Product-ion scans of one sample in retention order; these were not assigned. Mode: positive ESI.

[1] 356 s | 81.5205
STRONG, 15-100%: 76.5154 77.9986 79.0173

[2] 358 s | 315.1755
STRONG, 15-100%: 91.0547 117.0711 118.0720 207.0325 223.0628 225.0452 299.0658
WEAK, 0-15%: 92.0617 97.0662 99.0431 114.9293 115.0524 115.0777 117.0475 136.0618 137.0936 143.0002 150.0667 153.0024 156.9883 191.0024 209.0038 210.9497 223.1319 224.0612 224.9934 227.0175 248.9000 248.9877 249.9920 255.1190 278.1317 289.1291 299.1491 313.1582 313.3655

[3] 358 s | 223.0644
STRONG, 15-100%: 118.9978 164.9829 191.0020 207.0320 209.0128 223.0656
WEAK, 0-15%: 84.0793 84.9612 96.0887 119.0835 121.0761 123.0797 124.0832 137.0040 149.0680 151.0230 155.0013 161.9574 163.1182 164.1141 165.0888 165.9889 171.0358 175.9787 177.9942 178.0778 185.0394 189.1248 193.0003 195.1466 201.8676 205.1257 207.1183 208.0267 210.0174 213.0419

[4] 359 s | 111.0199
STRONG, 15-100%: 77.9991 78.9986 82.9958 87.0035 88.0037 96.0088 97.0094 98.0028
WEAK, 0-15%: 79.9962 81.9373 83.9975 84.9936 89.0037 91.0062 98.9980 99.0127 99.9457 100.0153 106.0150

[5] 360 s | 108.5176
STRONG, 15-100%: 77.9981 87.0030 95.0142
WEAK, 0-15%: 98.0100

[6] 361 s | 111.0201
STRONG, 15-100%: 77.9986 78.9984 82.9955 87.0039 88.0034 96.0097 97.0087
WEAK, 0-15%: 79.0179 79.9965 89.0011 97.9999 99.0144 99.9491 100.0120 101.0089 105.0134 106.0138 109.0197

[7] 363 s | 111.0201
STRONG, 15-100%: 77.9982 82.9959 87.0040 88.0041 96.0099 97.0095 98.0071 99.0127
WEAK, 0-15%: 78.9984 79.9957 89.0021 99.9468 100.0101 101.0082 106.0153

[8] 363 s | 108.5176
STRONG, 15-100%: 77.0019 77.9993 87.0038 96.0086
WEAK, 0-15%: 81.0679 86.0050 87.1012 96.9980 99.9432

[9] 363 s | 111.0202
STRONG, 15-100%: 77.9982 78.9988 87.0039 88.0039 96.0091 97.0088
WEAK, 0-15%: 79.9966 82.9978 88.0233 89.0012 91.0096 97.0281 97.9989 98.9621 99.0114 100.0129 106.0138 109.0144

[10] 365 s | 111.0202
STRONG, 15-100%: 77.9985 78.9980 87.0040 88.0035 96.0085 97.0084
WEAK, 0-15%: 79.9956 84.9465 88.0216 89.0028 97.0305 97.9544 97.9996 98.9963 99.0159 100.0109 106.0140

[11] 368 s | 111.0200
STRONG, 15-100%: 77.9987 78.9987 82.9971 87.0036 88.0038 96.0093 97.0087 98.0045 100.0133 106.0140
WEAK, 0-15%: 79.0156 79.9963 83.9943 84.9922 85.9947 89.0010 90.9460 93.0018 98.9596 106.9846

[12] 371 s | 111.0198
STRONG, 15-100%: 77.9982 78.9996 82.9956 87.0041 88.0041 89.0023 96.0085 97.0090 98.0031 99.0124
WEAK, 0-15%: 83.9962 88.0240 101.0081 102.9555 106.0155

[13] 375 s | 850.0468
STRONG, 15-100%: 808.0035 809.0116 850.0474
WEAK, 0-15%: 84.0136 123.0433 145.0538 193.0582 227.9287 228.9080 292.9231 320.9142 337.9487 451.9512 457.2399 563.9622 563.9938 635.3894 675.9835 693.9808 695.9910

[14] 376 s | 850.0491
STRONG, 15-100%: 808.0023 808.9982 850.0466
WEAK, 0-15%: 107.0859 162.0999 179.0694 195.1015 221.1070 227.9225 228.9136 229.9225 234.9668 236.9597 241.0879 248.9299 251.0881 309.1403 375.1507 379.0456 383.2061 403.2040 451.9613 461.2423 497.2274 675.9774 809.9954 847.3948 848.3898

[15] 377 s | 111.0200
STRONG, 15-100%: 77.9972 78.9983 79.9967 82.9958 87.0034 88.0034 96.0089 97.0086 98.0022 99.0123 106.0157
WEAK, 0-15%: 80.9119 84.9455 89.0082 90.0012 90.9913 92.9009 98.9338 98.9976 99.9467 105.0130 109.0238

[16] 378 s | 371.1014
STRONG, 15-100%: 91.0567 267.0012 268.9803 285.0107 355.0715 356.0701 357.0667
WEAK, 0-15%: 149.0461 178.9629 205.0161 207.0327 222.9359 225.0479 248.9846 250.9686 265.0186 267.9984 269.9976 281.0532 283.0312 286.0120 287.0070 299.0614 300.0653 358.0706

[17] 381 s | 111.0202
STRONG, 15-100%: 77.9988 79.0002 79.9957 82.9972 83.9960 87.0036 88.0045 89.0024 97.0095 98.0021 106.0132 109.0185
WEAK, 0-15%: 80.9969 91.0116 91.0232 96.0081 99.0128 99.9454 100.0143 105.9937

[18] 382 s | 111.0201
STRONG, 15-100%: 77.9986 78.9984 87.0035 88.0042 89.0023 96.0111 97.0097 98.0058 99.0123
WEAK, 0-15%: 79.0178 79.9966 81.9370 82.9952 83.9979 90.0053 93.0011 98.9608 100.0141 105.0146 106.0120 108.0207 109.0185

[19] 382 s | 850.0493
STRONG, 15-100%: 675.9788 807.9970
WEAK, 0-15%: 95.0076 111.0819 113.0588 123.0415 141.0924 153.0307 167.9386 184.9098 185.9475 186.9801 197.0767 223.9345 246.9206 247.9379 255.1224 257.0982 360.1747 369.1905 397.1855 425.2238 431.9482 457.2010 472.3012 483.2168 523.9531 531.2666 569.0362 694.0399 695.9796 809.0039 810.0060 846.4320 847.4215

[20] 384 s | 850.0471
STRONG, 15-100%: 245.9371 807.9974 809.0039
WEAK, 0-15%: 123.0426 137.0564 138.0694 175.9875 178.1353 212.9149 225.0086 225.0330 227.9238 238.1150 238.9588 243.9397 246.9229 277.9457 300.9190 316.9309 319.9376 339.9366 431.9662 435.1958 451.9534 452.9457 459.0594 459.2050 501.0313 515.2762 563.9673 635.9592 655.9672 675.9800 695.9802 846.4128 850.0557

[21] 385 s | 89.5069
STRONG, 15-100%: 77.9989 82.9952 87.0050
WEAK, 0-15%: 74.9983 78.9979 79.0200 86.0205 88.0025

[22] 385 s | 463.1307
STRONG, 15-100%: 149.0448 207.0311 223.0651 225.0420 281.0505 299.0648 300.0656 355.0695
WEAK, 0-15%: 123.0414 126.1368 137.0524 163.1458 164.9852 181.0822 191.0031 191.9972 205.0094 208.0389 209.0378 210.0272 226.0410 248.9884 265.0225 267.0077 267.1134 282.0481 285.0002 286.0214 289.1431 297.0716 298.0800 301.0609 308.1977 356.0772 429.2293 461.2475

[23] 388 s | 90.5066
STRONG, 15-100%: 77.9977 78.9993 87.0044 88.0040 89.0020

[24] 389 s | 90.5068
STRONG, 15-100%: 87.0033 88.0016 88.0204
WEAK, 0-15%: 79.0163 83.9946 87.9808 88.0975 89.0037

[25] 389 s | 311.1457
STRONG, 15-100%: 123.0426 183.0628 191.0024 207.0331 225.0418 237.1176 248.9845 266.9989 281.0489 283.0250 299.0639 300.0670 309.1299 311.1431
WEAK, 0-15%: 121.0992 133.9711 153.0956 155.8956 160.9470 164.9831 176.1555 177.0449 179.0092 189.9986 195.0298 198.9530 205.1159 207.0071 209.0079 221.9571 231.0072 251.1287 265.0175 277.2033 294.2823 309.1686

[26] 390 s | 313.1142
STRONG, 15-100%: 225.0421 248.9876 281.0525 283.0324 299.0635 300.0644
WEAK, 0-15%: 123.0403 179.0008 191.0042 205.0137 207.0321 209.0098 223.0633 226.0467 265.0215 266.9986 282.0490 284.0306 285.0260 301.0615

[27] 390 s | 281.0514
STRONG, 15-100%: 90.9749 95.0517 109.1017 110.0678 113.0588 119.0847 121.0626 126.0253 137.0603 152.0312 176.1258 176.9850 190.9998 191.8712 192.9752 207.0346 209.0166 209.0738 221.0108 225.0414 230.9929 244.8407 247.2428 248.9910 249.9823 250.9825 261.0527 265.0211 266.9731 266.9990 268.0228 279.1216 279.1996 281.0509
WEAK, 0-15%: 182.9613 279.1527

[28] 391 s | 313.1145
STRONG, 15-100%: 207.0319 225.0436 281.0505 299.0629 300.0612
WEAK, 0-15%: 191.0027 223.0654 226.0437 248.9884 265.0209 266.0191 267.0012 268.0025 282.0566 283.0296 301.0593

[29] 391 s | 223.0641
STRONG, 15-100%: 81.0730 97.0995 123.0454 135.0309 147.0292 149.0424 151.0252 159.1151 165.0936 191.0026 191.9992 207.0333 208.0338 209.0129 210.0153 223.0629
WEAK, 0-15%: 84.9583 119.0838 121.0638 127.9851 128.9572 137.9678 141.9610 143.9664 159.9402 159.9694 161.9553 162.9754 167.0865 173.0094 189.0206 192.9971 195.0268 200.9771 205.1229 207.0898

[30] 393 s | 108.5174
STRONG, 15-100%: 77.9995 86.0056 87.0026 89.0075 96.0062
WEAK, 0-15%: 81.0676 82.9958 91.0527 95.0738 98.9590 99.9503

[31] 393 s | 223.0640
STRONG, 15-100%: 77.0211 112.9566 113.9624 135.0779 137.9578 138.8337 139.1284 142.9778 147.0781 157.9855 167.0717 176.9845 182.9035 182.9417 189.0209 189.0423 190.9725 190.9993 195.0392 200.9743 206.0592 206.9988 207.0309 208.0232 209.0113 223.0668
WEAK, 0-15%: 120.1333 148.0635 169.0809 178.1140 182.9633 191.9966 210.0110

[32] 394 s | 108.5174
STRONG, 15-100%: 87.0038
WEAK, 0-15%: 86.0066 95.0391

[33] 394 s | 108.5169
STRONG, 15-100%: 77.9985 79.0557 87.0045 95.0091 96.0103 99.0133
WEAK, 0-15%: 81.9315

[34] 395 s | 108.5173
STRONG, 15-100%: 77.9991 87.0041 96.0081
WEAK, 0-15%: 76.9989 79.9969 80.9386 82.9953 92.0008 95.0075 95.9937 98.0111 99.0151 99.9490

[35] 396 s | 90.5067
STRONG, 15-100%: 77.9968 79.0004 87.0035
WEAK, 0-15%: 88.0035

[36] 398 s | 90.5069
STRONG, 15-100%: 77.9984 87.0039 88.0038
WEAK, 0-15%: 79.0002 79.0155 79.9980 82.9961 83.9976 84.9949 88.9986

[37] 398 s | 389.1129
STRONG, 15-100%: 85.0654 101.0587 133.0068 136.1187 149.0471 191.0022 207.0297 209.0267 211.0042 223.0648 225.0435 226.0544 227.0400 231.0824 246.0295 250.1142 281.0526 299.0627 300.0622 355.0627 387.1932
WEAK, 0-15%: 118.9991 126.0579 137.0530 149.0228 159.0769 168.0573 193.1043 197.1162 208.0278 208.0508 237.0799 285.0321 307.1391 327.7299 332.2252

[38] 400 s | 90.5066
STRONG, 15-100%: 77.9985 82.9957 87.0039 88.0038 89.0008
WEAK, 0-15%: 78.9996 79.9963 81.9388 83.9978

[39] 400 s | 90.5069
STRONG, 15-100%: 77.9980 78.9999 79.9957 82.9960 87.0041 88.0050 89.0067
WEAK, 0-15%: 82.0134 87.9341 88.0682 88.0872

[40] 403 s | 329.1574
STRONG, 15-100%: 83.0104 113.0591 123.0430 123.1084 126.1250 137.0644 151.1169 153.0896 159.1158 168.9924 169.0862 171.0666 181.0543 186.9685 197.0754 201.0946 207.1249 233.1189 255.1258 265.1416 327.1496 329.1581
WEAK, 0-15%: 80.0209 83.0828 94.0322 95.0150 133.0962 134.0734 153.0475 166.1021 190.9532 205.8521 229.0329 235.8985 258.0157 270.8815

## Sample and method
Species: Eggerthella lenta
Acquired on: maXis
Preparation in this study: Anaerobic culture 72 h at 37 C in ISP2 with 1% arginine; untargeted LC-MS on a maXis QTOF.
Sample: method: maXis; medium: ISP2 with 1% arginine; time: 72 h; strain: 11C; setting: anaerobic, 37 C
Study: UCSF E lenta cultures of 30 isolates
